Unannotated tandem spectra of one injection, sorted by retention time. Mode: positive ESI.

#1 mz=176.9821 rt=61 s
mz,intensity
176.981,787
174.972,714
168.964,172
160.970,268
158.971,999
156.963,576
140.959,743
138.954,485
122.951,526
116.951,192

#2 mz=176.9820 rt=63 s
mz,intensity
176.981,999
174.973,303
172.997,150
158.969,683
156.961,246
150.958,244
140.960,547
138.952,537
122.948,684
120.955,272

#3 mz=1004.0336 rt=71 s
mz,intensity
948.031,103
946.199,97
946.003,97
945.010,336
943.998,999
943.881,117
854.075,133
851.727,87
305.911,90
177.192,137

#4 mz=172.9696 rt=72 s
mz,intensity
170.963,227
156.965,999
152.954,332
142.984,326
138.952,468
134.943,416
133.978,455
124.973,494
116.931,422
106.964,343

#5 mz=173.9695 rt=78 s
mz,intensity
157.965,260
156.965,680
142.987,428
138.953,272
133.979,999
124.973,595
116.935,300
115.969,361
106.963,416
97.960,543

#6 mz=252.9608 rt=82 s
mz,intensity
236.946,600
234.950,999
218.932,304
216.936,578
200.928,460
198.927,421
185.121,385
158.928,532
128.021,248
91.055,245

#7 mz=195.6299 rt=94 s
mz,intensity
176.980,580
168.964,233
158.970,439
152.947,150
152.108,147
141.956,147
140.959,999
139.948,147
134.944,347
130.992,175

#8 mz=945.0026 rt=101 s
mz,intensity
945.011,999
921.809,175
851.696,122
810.743,276
802.350,234
779.654,250
741.452,181
412.462,133
213.093,191
148.072,239

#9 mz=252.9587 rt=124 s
mz,intensity
236.943,428
234.949,363
218.933,292
217.955,399
216.940,999
198.925,791
194.905,224
176.901,376
167.956,234
158.927,263

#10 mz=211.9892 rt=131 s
mz,intensity
172.971,402
154.952,187
151.931,221
142.983,615
135.995,205
134.941,421
133.980,999
115.968,226
106.963,273
97.956,287

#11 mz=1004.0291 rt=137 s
mz,intensity
969.215,117
945.997,117
944.993,224
943.988,999
931.941,88
922.626,214
921.979,117
846.264,117
820.515,175
767.764,110

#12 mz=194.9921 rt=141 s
mz,intensity
191.007,227
183.955,251
176.981,747
158.969,999
152.955,338
148.051,262
140.960,785
136.930,238
122.948,641
116.929,338

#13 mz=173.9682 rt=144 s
mz,intensity
156.963,888
154.957,329
142.984,616
138.953,569
134.943,329
133.978,494
124.974,680
115.969,999
106.963,362
88.950,243

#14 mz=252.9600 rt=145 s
mz,intensity
236.945,445
235.948,371
234.952,999
221.927,208
218.931,271
216.929,391
200.927,371
198.929,285
170.972,191
145.954,231

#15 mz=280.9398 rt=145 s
mz,intensity
263.907,999
262.929,331
246.895,205
245.893,246
244.914,214
227.884,333
224.894,178
213.951,180
203.914,208
136.067,210

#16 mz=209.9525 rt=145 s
mz,intensity
168.923,325
160.906,261
152.952,261
142.985,879
134.944,231
133.979,999
124.974,349
122.973,231
115.970,251
88.955,238

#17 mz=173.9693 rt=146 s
mz,intensity
156.963,809
142.986,899
138.952,819
136.949,347
133.979,724
127.942,270
124.973,999
106.963,452
97.960,437
88.953,295

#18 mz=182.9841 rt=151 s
mz,intensity
175.966,345
164.971,349
142.985,874
133.978,718
116.971,504
115.968,460
113.965,437
106.964,498
98.968,342
97.968,999

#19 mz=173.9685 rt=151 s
mz,intensity
156.963,999
142.985,268
140.960,323
138.953,838
136.938,235
134.980,444
133.980,320
124.973,290
115.969,408
106.964,441

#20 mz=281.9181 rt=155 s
mz,intensity
270.915,103
264.907,176
263.904,495
245.897,260
239.937,103
227.883,163
226.912,118
221.928,174
136.062,999
119.035,228

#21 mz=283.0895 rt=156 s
mz,intensity
280.952,183
273.944,100
265.906,111
263.903,281
262.925,130
245.893,118
239.940,152
227.879,138
137.065,130
136.062,999

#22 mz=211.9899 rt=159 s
mz,intensity
152.948,260
142.985,849
134.976,177
134.942,228
133.980,999
124.974,235
117.961,170
115.967,470
107.083,162
97.958,245

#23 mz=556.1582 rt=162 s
mz,intensity
507.510,117
462.322,146
406.317,125
402.791,121
361.255,121
331.899,110
137.062,125
136.063,999
127.045,150
120.971,108

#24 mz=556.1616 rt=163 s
mz,intensity
496.315,175
483.812,163
462.810,163
461.210,151
448.831,165
330.046,302
207.080,208
152.057,182
136.062,999
115.093,161

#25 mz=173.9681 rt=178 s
mz,intensity
170.965,207
163.966,186
156.962,958
142.985,471
138.951,846
134.941,225
133.979,999
125.976,383
124.973,300
115.968,186

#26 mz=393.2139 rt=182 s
mz,intensity
393.210,999
354.872,157
334.362,138
325.854,140
297.896,138
259.104,157
258.911,170
242.168,145
188.917,140
116.036,155

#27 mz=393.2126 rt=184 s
mz,intensity
393.209,999
374.885,126
357.854,133
347.951,139
296.896,221
279.935,124
279.805,124
269.917,131
149.027,230
110.067,135

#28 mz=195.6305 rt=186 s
mz,intensity
178.982,240
176.982,624
172.963,170
158.971,540
155.916,165
151.948,163
141.069,175
140.959,999
138.961,230
116.936,319

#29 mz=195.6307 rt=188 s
mz,intensity
189.950,197
183.950,187
176.979,760
161.983,182
158.969,631
152.953,280
143.932,197
140.960,999
138.074,202
134.942,223

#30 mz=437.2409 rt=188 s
mz,intensity
437.236,999
369.204,96
362.307,86
361.898,98
361.807,108
356.865,87
348.854,87
282.016,94
155.082,131
129.102,115

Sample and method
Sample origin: Acropora yongei
Mass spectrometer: maXis
Extract: 70% methanol
Method: C18 UPLC, positive ESI, maXis Q-TOF
Material: coral tissue extract
Project: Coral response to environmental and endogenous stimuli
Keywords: coral, bleaching, growth, ontogeny
